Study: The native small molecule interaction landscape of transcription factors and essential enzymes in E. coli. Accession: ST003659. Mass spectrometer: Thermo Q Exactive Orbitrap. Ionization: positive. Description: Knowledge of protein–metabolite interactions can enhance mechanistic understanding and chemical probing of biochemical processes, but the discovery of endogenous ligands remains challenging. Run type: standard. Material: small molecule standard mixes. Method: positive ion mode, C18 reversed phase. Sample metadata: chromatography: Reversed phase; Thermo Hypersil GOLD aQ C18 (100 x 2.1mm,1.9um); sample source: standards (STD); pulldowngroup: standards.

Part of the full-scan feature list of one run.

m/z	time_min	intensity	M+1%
276.893	0.18	1.0e5	-
502.754	0.18	9.3e4	-
494.734	0.18	8.4e4	-
161.870	0.18	8.4e4	-
364.835	0.18	8.1e4	-
174.962	0.18	8.1e4	-
173.870	0.18	7.3e4	-
333.839	0.18	7.3e4	-
355.871	0.18	6.9e4	-
189.865	0.18	6.8e4	-
509.720	0.18	6.2e4	-
465.752	0.18	6.1e4	-
374.822	0.18	6.0e4	-
642.641	0.18	6.0e4	-
170.866	0.18	6.0e4	-
348.803	0.18	5.8e4	-
216.873	0.18	5.4e4	-
524.702	0.18	5.3e4	-
396.782	0.18	5.2e4	-
156.867	0.18	5.2e4	-
570.711	0.18	5.1e4	-
383.801	0.18	4.4e4	-
414.793	0.18	4.3e4	-
353.806	0.18	4.2e4	-
160.882	0.18	4.1e4	-
203.874	0.18	4.1e4	-
438.793	0.18	4.1e4	-
318.920	0.18	4.0e4	-
463.714	0.18	3.8e4	-
177.949	0.18	3.8e4	-
176.968	0.18	3.8e4	-
493.745	0.18	3.7e4	-
156.979	0.18	3.6e4	-
174.900	0.18	3.4e4	-
193.976	0.18	3.1e4	-
424.777	0.19	3.7e5	13
316.797	0.19	2.6e5	-
480.767	0.19	2.3e5	-
467.747	0.19	2.2e5	21
207.876	0.19	1.8e5	-
223.931	0.19	1.7e5	-
276.910	0.19	1.5e5	-
495.741	0.19	1.4e5	-
268.869	0.19	1.4e5	-
377.806	0.19	1.2e5	-
263.902	0.19	1.2e5	-
188.877	0.19	1.1e5	-
465.780	0.19	1.1e5	-
234.883	0.19	9.0e4	-
335.806	0.19	7.9e4	-
422.782	0.19	7.4e4	-
404.793	0.19	7.1e4	-
189.876	0.19	7.0e4	-
375.840	0.19	6.2e4	-
378.814	0.19	5.4e4	-
478.772	0.19	5.1e4	-
350.811	0.19	4.8e4	-
453.730	0.19	4.8e4	-
414.781	0.19	4.7e4	-
398.806	0.19	4.6e4	-
209.891	0.19	4.5e4	-
277.918	0.19	4.4e4	-
302.798	0.19	4.3e4	-
581.649	0.19	4.3e4	-
510.756	0.19	4.2e4	-
331.801	0.19	4.2e4	-
335.795	0.19	4.1e4	-
399.804	0.19	3.4e4	-
395.817	0.19	3.3e4	-
314.855	0.21	2.2e5	-
450.777	0.21	2.2e5	37
206.888	0.21	2.1e5	-
464.723	0.21	1.8e5	-
268.904	0.21	1.8e5	-
512.752	0.21	1.7e5	-
552.697	0.21	1.3e5	-
347.816	0.21	1.2e5	-
363.827	0.21	9.3e4	-
330.793	0.21	7.9e4	-
277.891	0.21	6.3e4	-
261.881	0.21	5.4e4	-
462.728	0.21	5.2e4	-
241.909	0.21	5.1e4	-
260.882	0.21	5.0e4	-
555.721	0.21	4.9e4	-
542.714	0.21	4.7e4	-
364.798	0.21	4.6e4	-
250.927	0.21	4.4e4	-
237.945	0.21	4.4e4	-
550.701	0.21	3.9e4	-
345.336	0.21	3.5e4	-
251.925	0.21	3.4e4	-
235.881	0.21	3.3e4	-
202.580	0.21	3.1e4	-
202.873	0.23	1.9e5	-
332.841	0.23	1.9e5	-
209.883	0.23	7.7e4	-
207.886	0.23	7.6e4	-
290.926	0.23	7.3e4	-
159.982	0.23	5.7e4	-
239.946	0.23	5.6e4	-
449.736	0.23	4.9e4	-
250.858	0.23	4.4e4	-
582.658	0.23	4.4e4	-
215.452	0.23	4.1e4	-
466.723	0.23	3.7e4	-
466.821	0.23	3.7e4	-
660.309	0.23	3.6e4	-
309.871	0.23	3.5e4	-
435.720	0.23	3.2e4	-
203.881	0.24	9.6e4	-
320.831	0.24	4.8e4	-
177.885	0.24	4.7e4	-
356.844	0.24	4.3e4	-
306.884	0.24	3.9e4	-
483.791	0.24	3.5e4	-
306.920	0.26	9.4e4	-
370.858	0.26	3.1e4	-
194.937	0.26	2.9e4	-
222.459	0.27	4.2e4	-
264.958	0.27	3.8e4	-
451.763	0.27	3.6e4	-
180.984	0.27	3.4e4	-
195.949	0.27	3.1e4	-
298.946	0.27	3.1e4	-
391.825	0.27	2.9e4	-
298.910	0.29	3.7e4	-
312.860	0.31	3.1e4	-
355.859	0.31	2.7e4	-
455.796	0.32	3.6e4	-
381.870	0.32	3.0e4	-
217.988	0.34	3.3e4	-
199.181	0.34	2.6e4	-
411.848	0.36	4.0e4	-
296.893	0.36	3.8e4	-
482.789	0.36	3.5e4	-
348.070	0.36	3.0e4	-
179.013	0.36	2.6e4	-
239.946	0.38	4.1e4	-
231.970	0.38	3.6e4	-
456.866	0.38	3.4e4	-
244.936	0.38	2.6e4	-
190.000	0.38	2.6e4	-
264.913	0.39	4.5e4	-
208.982	0.39	4.2e4	-
245.906	0.39	3.6e4	-
217.032	0.39	3.6e4	-
330.899	0.39	3.1e4	-
369.209	0.39	3.0e4	-
310.935	0.39	2.8e4	-
392.287	0.39	2.7e4	-
237.407	0.41	3.6e4	-
315.913	0.41	2.9e4	-
428.871	0.43	3.4e4	-
212.964	0.43	3.3e4	-
356.941	0.43	3.3e4	-
274.852	0.46	2.4e5	-
217.105	0.46	2.3e5	-
256.841	0.46	2.1e5	-
198.854	0.46	1.7e5	-
236.834	0.46	1.7e5	-
342.819	0.46	1.5e5	-
173.078	0.46	1.4e5	-
285.863	0.46	1.4e5	-
288.867	0.46	1.3e5	-
270.859	0.46	9.7e4	-
354.769	0.46	9.5e4	-
181.903	0.46	8.1e4	-
252.849	0.46	7.7e4	-
442.743	0.46	7.7e4	-
261.131	0.46	7.2e4	-
268.860	0.46	7.0e4	-
387.816	0.46	6.4e4	-
180.902	0.46	6.2e4	-
470.738	0.46	6.1e4	-
299.879	0.46	5.5e4	-
200.852	0.46	5.4e4	-
458.787	0.46	4.3e4	-
156.974	0.46	4.2e4	-
279.001	0.48	3.5e5	-
200.952	0.48	2.8e5	-
233.025	0.48	2.8e5	-
204.098	0.48	2.1e5	-
304.954	0.48	1.5e5	-
274.909	0.48	1.4e5	-
186.936	0.48	1.3e5	-
370.892	0.48	1.2e5	-
307.011	0.50	2.6e5	-
180.032	0.51	1.9e5	-
234.980	0.53	3.2e5	-
153.893	0.53	3.1e5	-
227.957	0.53	3.0e5	-
285.982	0.53	2.9e5	-
318.905	0.53	2.7e5	-
191.954	0.53	2.6e5	-
160.497	0.53	2.4e5	-
247.931	0.53	2.0e5	-
250.923	0.53	2.0e5	-
257.068	0.53	2.0e5	-
266.963	0.53	1.9e5	-
